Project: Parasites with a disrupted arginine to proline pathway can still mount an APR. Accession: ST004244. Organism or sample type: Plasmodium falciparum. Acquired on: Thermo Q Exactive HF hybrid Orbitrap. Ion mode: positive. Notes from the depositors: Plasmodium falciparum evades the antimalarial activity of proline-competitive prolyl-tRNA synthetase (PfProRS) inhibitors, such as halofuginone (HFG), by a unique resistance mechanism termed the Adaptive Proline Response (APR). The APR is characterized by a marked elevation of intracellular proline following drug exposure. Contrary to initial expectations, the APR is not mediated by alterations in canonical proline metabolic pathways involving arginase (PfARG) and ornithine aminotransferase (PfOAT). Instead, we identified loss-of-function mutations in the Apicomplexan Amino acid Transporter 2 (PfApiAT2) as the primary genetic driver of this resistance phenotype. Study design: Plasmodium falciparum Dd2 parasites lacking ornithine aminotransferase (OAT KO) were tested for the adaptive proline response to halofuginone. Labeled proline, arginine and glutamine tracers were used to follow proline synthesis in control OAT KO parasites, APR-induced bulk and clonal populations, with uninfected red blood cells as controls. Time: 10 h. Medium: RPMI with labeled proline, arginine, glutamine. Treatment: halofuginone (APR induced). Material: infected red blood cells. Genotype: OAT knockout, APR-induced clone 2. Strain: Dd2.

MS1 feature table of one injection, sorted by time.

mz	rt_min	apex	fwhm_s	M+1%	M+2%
142.948	8.15	3.1e6	4	-	-
133.061	8.15	4.9e5	4	-	-
194.115	8.16	7.3e5	5	-	-
172.133	8.16	4.6e5	2	-	-
118.086	8.16	5.4e5	11	-	-
124.087	8.17	1.2e6	2	-	-
158.027	8.17	1.1e6	1	-	-
164.930	8.19	1.6e6	1	-	-
90.977	8.19	1.3e6	3	-	-
144.982	8.19	7.5e5	2	-	-
100.076	8.20	2.7e6	1	7	-
141.959	8.20	6.2e5	3	-	-
197.173	8.20	4.1e5	3	-	-
124.087	8.20	2.7e6	2	-	-
142.948	8.21	2.6e6	3	-	-
164.930	8.21	1.4e6	3	-	-
141.000	8.21	4.9e5	2	-	-
158.964	8.21	3.5e5	2	-	-
100.076	8.21	2.8e6	2	-	-
172.133	8.21	4.7e5	2	-	-
102.128	8.21	8.3e5	5	-	-
130.159	8.21	6.3e5	1	-	-
118.086	8.21	5.3e5	3	-	-
144.982	8.22	8.9e5	2	-	-
118.065	8.22	5.3e5	3	-	-
158.027	8.23	1.8e6	4	-	-
182.985	8.23	9.2e5	1	5	-
152.093	8.23	6.1e5	1	-	-
141.959	8.24	9.8e5	2	3	-
118.065	8.24	5.2e5	1	-	-
172.133	8.24	4.4e5	2	-	-
182.985	8.25	1.0e6	2	2	-
118.086	8.25	5.9e5	5	-	-
152.093	8.25	8.8e5	3	-	-
135.067	8.25	3.9e5	4	-	-
147.076	8.25	3.5e5	4	8	-
172.133	8.26	4.8e5	3	-	-
100.076	8.26	2.9e6	3	-	-
164.930	8.26	1.1e6	5	-	-
116.071	8.26	6.0e5	1	-	-
118.065	8.26	5.2e5	5	-	-
247.158	8.27	4.6e5	3	-	-
144.982	8.28	9.6e5	4	-	-
102.128	8.28	8.1e5	2	-	-
116.071	8.28	1.7e6	1	-	-
146.980	8.28	3.9e5	11	-	-
195.088	8.29	5.4e5	14	-	-
182.985	8.29	1.6e6	1	-	-
158.027	8.30	1.2e6	1	-	-
130.159	8.30	6.5e5	1	-	-
187.225	8.30	1.4e6	4	-	-
117.068	8.30	1.3e6	2	-	-
116.071	8.31	3.1e6	2	7	-
141.959	8.31	2.1e6	2	4	-
182.985	8.31	1.9e6	1	5	31
159.969	8.31	3.2e5	2	-	-
130.159	8.31	7.2e5	8	-	-
118.086	8.31	5.7e5	4	-	-
187.225	8.31	1.3e6	2	-	-
117.068	8.31	1.2e6	2	6	-
102.128	8.31	8.2e5	1	-	-
100.076	8.32	2.8e6	2	-	-
158.027	8.32	1.6e6	2	-	-
203.139	8.33	3.6e5	4	11	-
102.128	8.34	9.4e5	2	-	-
192.123	8.34	6.0e5	5	-	-
248.164	8.35	2.1e6	11	-	-
144.982	8.35	9.6e5	2	-	-
288.289	8.35	6.4e5	116	-	-
194.115	8.35	6.3e5	7	-	-
172.133	8.35	5.2e5	6	-	-
206.140	8.35	5.2e5	11	14	-
125.986	8.35	3.9e5	16	-	-
146.980	8.35	4.4e5	1	-	-
100.076	8.36	2.8e6	2	-	-
354.096	8.36	3.2e5	4	15	-
142.948	8.36	1.6e6	8	-	-
141.959	8.36	1.4e6	3	-	-
118.065	8.36	5.5e5	4	-	-
90.977	8.37	7.0e5	2	-	-
141.000	8.37	5.8e5	1	-	-
247.176	8.37	3.7e5	9	-	-
118.086	8.38	5.9e5	2	-	-
144.982	8.38	9.9e5	2	-	-
90.977	8.38	5.8e5	2	-	-
146.980	8.38	4.4e5	3	-	-
196.170	8.39	3.1e6	30	14	-
164.930	8.39	8.8e5	13	-	-
194.154	8.39	3.2e5	45	-	-
184.986	8.40	5.1e5	4	-	-
158.027	8.41	1.8e6	7	-	-
216.085	8.41	1.1e6	33	-	-
141.000	8.41	6.0e5	1	-	-
239.106	8.42	2.2e6	4	-	-
100.076	8.42	2.9e6	4	-	-
102.128	8.42	1.0e6	4	-	-
172.133	8.42	5.9e5	2	-	-
194.115	8.42	5.5e5	6	-	-
190.107	8.42	4.4e5	4	11	-
141.000	8.43	5.4e5	3	-	-
141.959	8.43	4.7e5	1	-	-
130.159	8.44	7.0e5	3	-	-
195.088	8.44	5.8e5	6	-	-
90.977	8.44	5.8e5	2	-	-
118.066	8.44	5.0e5	2	-	-
125.090	8.44	3.6e5	2	-	-
182.985	8.45	8.3e5	2	-	-
199.189	8.45	4.1e5	1	7	-
102.128	8.45	8.5e5	1	-	-
199.157	8.45	3.7e5	1	-	-
144.982	8.46	1.1e6	6	-	-
90.977	8.46	4.5e5	1	-	-
100.076	8.47	2.9e6	2	-	-
199.157	8.47	1.4e6	1	27	-
130.159	8.47	5.8e5	2	-	-
141.000	8.48	5.4e5	2	-	-
118.065	8.48	4.9e5	1	-	-
187.225	8.49	1.2e6	1	-	-
100.076	8.50	2.6e6	2	-	-
118.065	8.50	5.3e5	1	-	-
199.157	8.50	2.7e6	3	24	-
105.110	8.50	2.1e6	2	-	-
172.133	8.50	5.5e5	6	-	-
141.000	8.50	4.7e5	2	-	-
125.986	8.50	4.4e5	6	-	-
218.139	8.50	3.3e5	4	-	-
142.948	8.51	1.0e6	15	-	-
102.128	8.51	9.0e5	2	-	-
195.088	8.51	5.1e5	5	-	-
186.981	8.51	5.5e5	6	-	-
118.065	8.52	5.4e5	3	-	-
141.959	8.52	9.4e5	1	-	-
90.977	8.52	4.8e5	4	-	-
170.033	8.53	3.9e5	4	5	6
154.059	8.53	3.4e5	4	-	-
186.981	8.54	6.0e5	1	-	-
160.133	8.55	1.4e6	3	9	-
182.985	8.55	1.3e6	3	-	-
141.000	8.55	5.0e5	2	-	-
100.076	8.55	2.9e6	2	-	-
199.189	8.55	5.5e5	5	8	-
90.977	8.55	4.5e5	2	-	-
118.066	8.56	4.9e5	2	-	-
158.027	8.57	1.7e6	5	-	-
141.000	8.57	5.7e5	2	8	-
100.076	8.57	2.8e6	2	-	-
125.986	8.58	4.7e5	4	-	-
144.982	8.59	1.3e6	1	-	-
279.093	8.59	9.9e5	42	-	-
102.128	8.59	9.3e5	5	-	-
118.086	8.59	7.5e5	12	-	-
143.959	8.59	7.3e5	7	-	-
194.115	8.59	5.6e5	4	-	-
90.977	8.59	4.1e5	2	-	-
141.959	8.59	2.6e6	1	-	-
158.027	8.59	1.6e6	1	-	-
141.000	8.60	5.4e5	1	-	-
523.855	8.60	3.5e5	3	-	-
144.982	8.61	1.5e6	6	-	-
186.981	8.61	8.7e5	5	8	-
130.159	8.61	7.3e5	4	-	-
139.988	8.61	6.2e5	10	-	-
172.133	8.61	5.7e5	2	-	-
187.225	8.61	1.3e6	3	-	-
160.097	8.61	4.2e5	3	8	-
146.980	8.62	6.1e5	7	-	-
141.000	8.62	6.1e5	1	-	-
140.996	8.62	4.9e5	11	-	-
125.986	8.63	4.5e5	4	-	-
124.087	8.63	1.6e6	3	-	-
194.115	8.63	5.0e5	2	-	-
97.969	8.64	3.6e5	5	-	-
172.956	8.65	6.9e5	3	-	-
141.000	8.65	4.9e5	3	-	-
113.964	8.65	3.3e5	7	-	-
194.115	8.66	4.9e5	2	-	-
175.054	8.66	3.8e5	5	8	-
186.981	8.66	9.4e5	8	5	-
118.065	8.66	5.1e5	3	-	-
197.173	8.67	3.7e5	6	-	-
118.086	8.68	8.7e5	6	-	-
102.128	8.68	8.2e5	2	-	-
130.159	8.68	7.2e5	3	-	-
141.000	8.68	5.8e5	8	-	-
118.065	8.68	5.3e5	2	-	-
74.096	8.69	3.2e6	1	-	-
158.027	8.69	1.6e6	13	-	-
104.107	8.70	1.3e6	3	-	-
255.101	8.70	9.8e5	6	9	5
130.159	8.70	7.0e5	3	-	-
125.986	8.70	4.9e5	2	-	-
159.969	8.71	7.1e5	9	4	-
139.988	8.71	6.3e5	15	6	-
172.956	8.71	6.0e5	2	5	-
145.954	8.71	3.8e5	24	-	-
97.969	8.71	3.3e5	2	-	-
184.986	8.72	2.3e6	2	6	-
194.115	8.72	5.4e5	4	-	-
144.982	8.72	1.5e6	7	-	-
146.980	8.72	6.7e5	5	-	-
